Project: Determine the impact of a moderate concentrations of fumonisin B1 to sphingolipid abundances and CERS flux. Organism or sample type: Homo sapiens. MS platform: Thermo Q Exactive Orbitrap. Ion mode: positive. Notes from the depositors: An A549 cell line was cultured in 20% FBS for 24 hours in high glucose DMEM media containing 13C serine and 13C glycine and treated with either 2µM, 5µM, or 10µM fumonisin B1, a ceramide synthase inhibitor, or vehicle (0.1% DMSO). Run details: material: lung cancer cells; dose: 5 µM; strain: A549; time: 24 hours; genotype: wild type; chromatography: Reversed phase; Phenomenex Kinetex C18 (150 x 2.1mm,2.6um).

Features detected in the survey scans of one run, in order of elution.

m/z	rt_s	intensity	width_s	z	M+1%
552.507	901	3.5e5	16	-	-
860.712	901	2.8e5	14	-	-
1138.323	901	2.6e5	6	-	-
845.701	901	2.4e5	13	-	-
832.739	901	2.1e5	31	-	-
661.590	901	1.9e5	14	1	54
656.635	902	1.9e5	15	1	45
523.473	902	3.1e5	14	1	39
1435.963	902	2.7e5	9	-	-
1419.930	902	2.3e5	9	1	103
1392.993	903	1.4e6	9	1	78
796.730	903	4.4e5	15	-	-
948.743	903	4.0e5	11	1	55
1138.823	903	1.9e5	17	-	-
889.668	903	1.7e5	9	1	54
883.774	903	1.5e6	28	-	-
551.504	903	8.8e5	18	-	-
1397.948	903	6.7e5	9	1	80
1431.009	903	5.8e5	10	1	88
873.695	903	5.5e5	9	1	59
827.781	903	2.9e5	15	-	-
1413.982	903	1.7e5	7	1	82
861.715	903	1.5e5	12	-	-
925.747	903	1.5e5	23	-	-
1436.967	904	2.7e5	9	1	48
1139.322	904	2.0e5	14	-	-
899.748	904	1.8e5	19	-	-
953.837	907	3.0e5	29	-	-
1006.876	907	2.0e5	53	-	-
1473.979	910	5.0e5	9	1	78
820.849	910	1.6e5	7	-	-
1469.024	911	9.8e5	9	1	85
1495.961	911	1.6e5	12	1	90
886.727	912	5.7e5	15	-	-
1467.927	912	4.3e5	11	1	89
1401.982	913	1.9e6	10	1	90
900.802	913	1.8e6	115	1	55
575.504	913	5.1e5	11	1	45
1439.936	913	2.6e5	10	1	90
905.758	913	2.6e5	107	-	-
856.716	913	1.9e5	12	-	-
1445.945	913	1.0e6	11	1	89
887.730	914	3.0e5	15	1	33
745.669	915	4.2e5	16	-	-
740.713	915	1.9e5	7	1	46
898.789	916	1.8e6	16	1	58
608.567	916	3.0e5	15	1	39
914.763	916	3.8e5	15	1	63
699.596	917	9.4e5	7	1	50
594.551	917	7.6e5	16	1	44
912.743	917	2.4e5	13	1	66
721.578	917	1.7e5	6	1	59
892.828	917	4.6e5	18	-	-
744.666	918	7.5e5	18	-	-
749.621	918	2.4e5	13	1	58
962.818	918	2.1e5	31	1	76
1457.024	920	2.6e5	10	1	90
782.724	920	3.8e5	20	-	-
732.618	922	2.1e5	7	-	-
783.727	922	1.9e5	23	-	-
727.567	922	1.6e5	5	1	41
662.673	927	1.3e6	6	1	44
680.683	927	1.1e6	6	1	47
874.787	927	7.3e5	21	1	57
702.665	927	5.8e5	6	1	50
678.676	927	5.5e5	6	1	62
601.520	927	3.2e5	10	1	49
700.658	927	2.6e5	8	1	57
1495.952	927	2.6e5	10	1	37
1495.039	927	2.4e5	13	1	84
537.525	927	1.8e5	17	1	41
1411.963	927	1.7e5	9	1	96
1471.961	928	1.1e6	10	1	91
660.666	928	5.5e5	6	1	67
1407.009	928	3.1e5	10	1	86
1465.951	928	2.7e5	10	1	94
1000.834	928	4.8e5	68	1	86
636.666	928	3.0e5	7	-	-
810.792	928	2.6e5	20	1	58
1487.933	928	1.8e5	10	-	-
1493.943	929	4.2e5	10	1	102
1034.912	929	1.8e5	45	-	-
888.803	930	6.3e5	62	-	-
953.836	930	2.3e5	9	-	-
1739.480	931	1.9e5	6	-	-
957.778	931	1.6e5	29	-	-
694.650	931	3.6e5	21	1	59
584.562	932	3.3e5	7	1	38
589.518	932	1.6e5	8	-	-
549.488	932	4.7e5	37	-	-
858.696	932	4.6e5	7	1	47
945.775	932	3.7e5	47	-	-
896.710	932	3.4e5	12	-	-
1740.479	932	2.0e5	7	1	114
684.614	933	3.4e5	13	1	50
941.805	933	1.8e5	8	1	69
861.705	933	1.8e5	7	-	-
952.824	933	9.1e5	26	-	-
550.492	934	1.9e5	32	-	-
897.713	934	1.9e5	11	-	-
955.774	935	5.2e5	25	1	71
973.727	935	4.3e5	10	1	75
916.688	935	2.5e5	11	-	-
953.840	935	2.3e5	12	-	-
699.607	935	1.6e5	17	1	63
899.711	935	1.5e6	13	1	51
844.740	935	7.1e5	15	1	63
889.806	935	4.3e5	57	-	-
984.897	935	2.2e5	60	-	-
989.701	935	1.9e5	9	1	74
907.853	936	1.2e6	45	-	-
825.695	936	5.2e5	36	1	62
876.734	936	3.6e5	13	1	39
664.603	936	3.4e5	14	1	55
752.729	936	2.1e5	23	-	-
623.504	936	1.7e5	14	1	46
971.749	936	1.6e5	22	1	66
901.718	937	2.5e5	13	-	-
908.856	937	4.3e5	41	-	-
915.685	937	3.8e5	13	-	-
911.804	937	2.8e5	31	-	-
669.559	937	2.0e5	13	1	55
936.897	937	1.9e5	43	-	-
357.147	937	1.8e5	43	-	-
946.877	937	1.7e5	23	-	-
1438.982	938	4.8e5	12	-	-
522.561	938	2.5e5	6	1	51
1437.979	939	5.6e5	10	-	-
1459.962	939	1.9e5	11	1	94
906.846	940	1.9e6	60	-	-
1433.024	940	1.1e6	12	1	86
1439.986	940	2.4e5	12	-	-
994.331	940	1.8e5	7	1	86
479.483	940	1.7e5	8	1	35
1415.997	941	3.1e5	10	1	90
866.818	941	2.3e5	22	-	-
670.635	941	1.7e5	6	1	36
731.765	943	2.0e5	9	1	63
1436.033	943	1.8e5	10	-	-
1378.985	943	1.5e5	8	-	-
748.791	943	2.5e5	8	-	-
1399.964	944	2.9e5	8	1	81
1051.853	944	2.0e5	17	1	36
1377.982	944	1.9e5	8	-	-
1475.995	945	1.3e6	12	1	86
1395.008	945	5.2e5	9	1	93
922.724	945	4.5e5	14	1	67
1497.977	945	4.3e5	12	1	99
1454.013	945	6.4e5	12	1	104
967.821	945	2.9e5	9	1	62
1519.959	946	2.0e5	12	1	96
798.713	946	1.9e5	19	-	-
1474.049	946	4.4e5	12	1	27
898.770	946	2.2e5	19	1	66
696.651	949	4.0e5	13	1	52
1050.850	949	3.0e5	15	-	-
701.606	949	2.9e5	12	1	43
551.504	950	6.5e5	25	-	-
926.759	950	5.8e5	15	1	61
724.718	950	2.1e5	7	-	-
872.720	951	3.3e5	21	-	-
522.525	951	1.6e5	7	-	-
782.724	951	5.3e5	12	-	-
505.498	951	1.8e5	7	1	43
661.614	952	2.9e5	16	-	-
880.798	952	2.2e5	19	-	-
871.716	953	5.9e5	20	-	-
579.536	953	2.1e5	21	-	-
1723.468	953	1.8e5	21	-	-
577.520	954	1.5e6	23	1	36
929.758	954	5.4e5	17	1	71
783.727	954	2.8e5	14	-	-
552.507	954	2.6e5	24	-	-
1428.990	954	1.9e5	10	-	-
1065.303	954	1.8e5	7	2	68
1424.034	955	3.9e5	9	1	34
1463.994	955	3.4e5	12	1	95
788.895	955	2.3e5	8	1	56
1722.468	955	2.0e5	19	-	-
1427.986	955	5.6e5	9	-	-
1469.943	955	2.1e5	9	-	-
1724.467	955	1.7e5	24	1	59
1403.997	956	7.3e5	9	1	87
1447.962	956	4.3e5	9	1	112
1425.979	957	1.4e6	9	1	81
945.733	957	1.8e5	13	-	-
1470.946	957	2.0e5	8	-	-
1459.040	958	7.0e5	12	1	94
1442.013	958	2.0e5	13	1	84
1466.002	958	1.5e5	12	-	-
1648.450	958	3.4e5	16	-	-
1721.470	959	1.7e5	19	-	-
909.790	960	9.1e5	39	-	-
1649.449	960	2.7e5	19	1	94
723.670	961	2.6e5	10	-	-
997.797	962	2.9e5	14	-	-
875.711	962	4.1e5	14	1	60
727.622	962	3.1e5	12	-	-
1000.745	963	2.8e5	13	1	40
1021.806	963	1.9e5	9	-	-
1015.716	963	1.6e5	12	-	-
722.666	963	5.6e5	9	-	-
1132.314	964	6.8e5	7	1	51
687.629	964	2.7e5	9	1	53
1499.062	964	2.2e5	12	-	-
950.759	964	1.7e5	12	-	-
1128.317	965	1.8e6	7	1	111
925.726	966	6.6e5	35	1	70
999.742	966	4.0e5	13	-	-
949.726	966	2.1e5	9	-	-
576.507	966	2.0e5	18	-	-
938.818	966	4.5e5	27	-	-
1497.055	967	4.0e5	13	1	92
944.771	967	1.6e6	12	1	63
1503.014	967	2.2e5	12	-	-
1020.802	967	2.0e5	17	-	-
925.764	967	1.8e5	38	-	-
1433.023	968	2.5e5	14	1	40
1468.970	968	2.1e5	13	-	-
615.591	968	1.9e5	12	-	-
927.733	968	1.8e5	34	-	-
960.809	969	1.7e5	27	-	-
619.543	969	5.4e5	13	1	47
575.504	969	4.6e5	26	-	-
990.943	969	3.2e5	55	-	-
735.548	970	9.0e5	12	1	54
1496.962	970	4.9e5	14	-	-
1475.984	970	4.3e5	15	-	-
1413.211	970	3.8e5	9	1	39
939.821	970	2.8e5	28	-	-
941.700	970	2.5e5	32	-	-
1430.013	970	1.7e6	13	1	80
614.587	970	4.6e5	11	-	-
1312.176	970	2.3e5	5	1	41
698.595	970	1.7e5	11	1	49
954.849	971	1.3e6	35	-	-
1473.976	971	1.1e6	14	-	-
1450.049	971	1.0e6	12	1	25
991.947	971	2.3e5	58	-	-
1497.966	971	2.2e5	16	-	-
1489.949	971	1.6e5	12	-	-
1311.173	972	1.6e5	7	-	-
955.853	972	9.4e5	35	-	-
910.793	972	6.1e5	36	-	-
1411.205	972	6.0e5	8	1	119
1467.966	972	2.7e5	13	-	-
726.619	972	1.9e5	10	-	-
1474.980	973	8.7e5	15	-	-
1495.958	973	4.5e5	13	-	-
697.592	973	3.3e5	10	-	-
959.806	973	2.0e5	24	-	-
1510.356	973	4.2e5	10	1	123
371.358	973	3.2e5	13	-	-
1814.498	973	2.3e5	7	1	86
1014.943	973	1.6e5	62	-	-
1516.315	974	2.2e5	9	1	60
916.265	974	2.0e5	8	1	76
864.875	974	1.8e5	10	1	68
1032.897	975	1.6e5	38	1	84
1701.575	976	1.8e5	12	-	-
1409.024	976	1.7e5	9	-	-
916.765	976	2.2e5	8	2	71
915.764	976	1.7e5	7	-	-
1515.311	977	2.1e5	8	-	-
983.884	977	1.9e5	83	-	-
1615.467	977	2.1e5	9	1	79
1609.508	978	4.9e5	9	-	-
841.802	978	1.6e5	15	1	54
556.535	978	1.6e6	11	1	34
812.765	978	1.6e6	12	-	-
834.700	978	1.1e6	13	1	55
843.781	978	3.8e5	12	1	51
817.720	978	2.4e5	9	-	-
729.677	978	1.8e5	8	1	55
539.498	978	1.6e5	7	-	-
976.834	979	1.7e6	34	-	-
978.846	979	6.3e5	35	1	63
832.241	979	1.9e5	8	-	-
942.704	979	1.7e5	28	-	-
1610.512	979	5.3e5	7	1	61
981.789	979	2.4e5	23	-	-
1614.465	979	2.2e5	7	-	-
854.798	979	2.1e5	11	1	59
1026.849	980	4.7e5	24	-	-
628.375	980	1.7e5	8	-	-
838.787	980	4.0e5	22	-	-
836.707	980	2.0e5	11	-	-
1027.853	981	3.3e5	23	-	-
325.126	981	3.0e5	108	-	-
929.837	981	1.8e5	19	-	-
847.759	983	1.6e6	40	1	29
808.740	983	8.2e5	23	1	55
839.790	983	2.4e5	21	-	-
977.837	984	1.2e6	32	-	-
851.711	984	4.1e5	42	1	61
909.868	984	2.0e5	30	-	-
1456.028	986	7.4e5	13	1	91
982.791	986	2.3e5	28	-	-
1475.062	987	1.4e6	14	-	-
1500.996	987	4.9e5	13	1	49
748.697	987	2.2e5	22	-	-
1439.994	987	1.8e5	10	1	96
1478.010	987	1.5e6	13	1	84
1435.040	987	3.8e5	9	1	103
1521.975	988	2.7e5	14	1	81
1499.992	989	5.4e5	14	-	-
1476.065	989	4.5e5	13	-	-
601.519	989	1.6e5	17	-	-
620.566	990	4.0e5	15	1	44
918.844	991	3.2e5	17	-	-
772.688	992	2.0e5	16	-	-
991.716	993	1.9e5	13	1	74
917.701	993	1.6e5	15	-	-
924.805	993	1.3e6	18	-	-
901.726	993	6.2e5	18	1	59
1424.393	993	5.8e5	11	1	116
922.859	993	3.8e5	17	-	-
1429.390	993	3.0e5	10	-	-
837.811	993	2.8e5	32	-	-
940.778	993	2.6e5	17	1	72
975.742	994	5.5e5	15	1	78
563.540	994	2.0e5	32	-	-
770.682	995	1.1e6	17	1	61
775.637	995	3.1e5	15	1	57
1277.262	996	2.5e5	8	1	101
899.780	996	2.0e5	16	-	-
604.539	996	2.4e5	42	-	-
668.576	996	1.9e5	12	-	-
982.881	997	2.5e5	88	-	-
836.807	998	5.1e5	35	-	-
883.763	998	4.8e5	37	-	-
1271.221	999	2.6e5	10	1	57
371.163	999	2.2e5	92	-	-
603.535	1001	5.4e5	65	-	-
344.225	1001	1.6e5	237	-	-
1461.055	1001	5.5e5	15	-	-
1270.217	1001	2.6e5	10	-	-
866.818	1001	1.9e5	24	-	-
1466.010	1002	2.7e5	15	-	-
1444.029	1003	1.6e5	12	-	-
1462.059	1003	4.6e5	16	-	-
931.774	1004	4.3e5	26	-	-
898.736	1004	3.8e5	26	1	35
1467.013	1004	2.7e5	14	-	-
934.874	1004	2.5e5	69	-	-
910.823	1004	2.2e5	20	1	54
867.821	1004	1.6e5	25	-	-
661.532	1004	1.6e5	15	-	-
641.607	1005	1.1e6	14	1	22
897.733	1005	5.4e5	30	-	-
956.777	1005	4.6e5	19	-	-
932.777	1005	3.0e5	25	-	-
1263.174	1005	2.4e5	9	1	93
1463.062	1005	2.3e5	16	-	-
953.828	1006	3.1e5	18	-	-
969.837	1006	3.1e5	11	1	64
957.780	1007	1.8e5	18	-	-
370.355	1008	1.6e6	21	1	14
1427.995	1008	1.2e6	9	-	-
1471.959	1008	2.2e5	8	1	88
578.523	1008	5.4e5	27	-	-
1430.002	1008	5.1e5	8	-	-
1006.881	1008	2.5e5	29	1	80
971.749	1008	1.9e5	17	-	-
713.649	1008	1.7e5	10	-	-
1449.976	1009	4.4e5	8	1	89
906.813	1009	1.6e5	27	-	-
955.774	1010	6.4e5	22	-	-
932.865	1010	1.2e6	56	1	60
577.520	1010	1.2e6	30	-	-
1428.998	1010	1.1e6	9	-	-
1406.013	1010	7.9e5	8	1	78
962.912	1010	3.6e5	54	1	63
712.645	1010	3.3e5	10	-	-
902.758	1010	3.3e5	15	1	67
1499.071	1010	2.9e5	15	1	101
1431.005	1010	2.0e5	10	-	-
1099.617	1010	1.8e5	9	1	69
1313.189	1010	1.7e5	6	1	87
1505.030	1010	1.5e5	14	1	46
900.803	1011	1.1e6	22	1	69
696.578	1011	8.6e5	13	-	-
892.834	1011	2.1e5	37	1	91
612.593	1011	1.9e5	7	1	43
692.626	1012	4.1e5	14	1	25
1324.370	1012	3.2e5	35	-	-
697.581	1013	2.3e5	14	-	-
964.834	1013	2.1e5	35	1	70
695.574	1013	1.7e6	13	-	-
1325.370	1014	2.7e5	29	-	-
905.758	1014	2.0e5	21	-	-
1504.027	1014	1.6e5	16	-	-
711.548	1014	2.7e5	13	1	57
937.821	1014	1.9e5	52	-	-
884.770	1015	2.6e5	30	-	-
721.669	1015	1.6e5	25	-	-
913.727	1016	2.0e5	15	-	-
834.756	1017	8.5e5	39	-	-
720.666	1017	2.9e5	26	-	-
836.762	1017	1.7e5	24	-	-
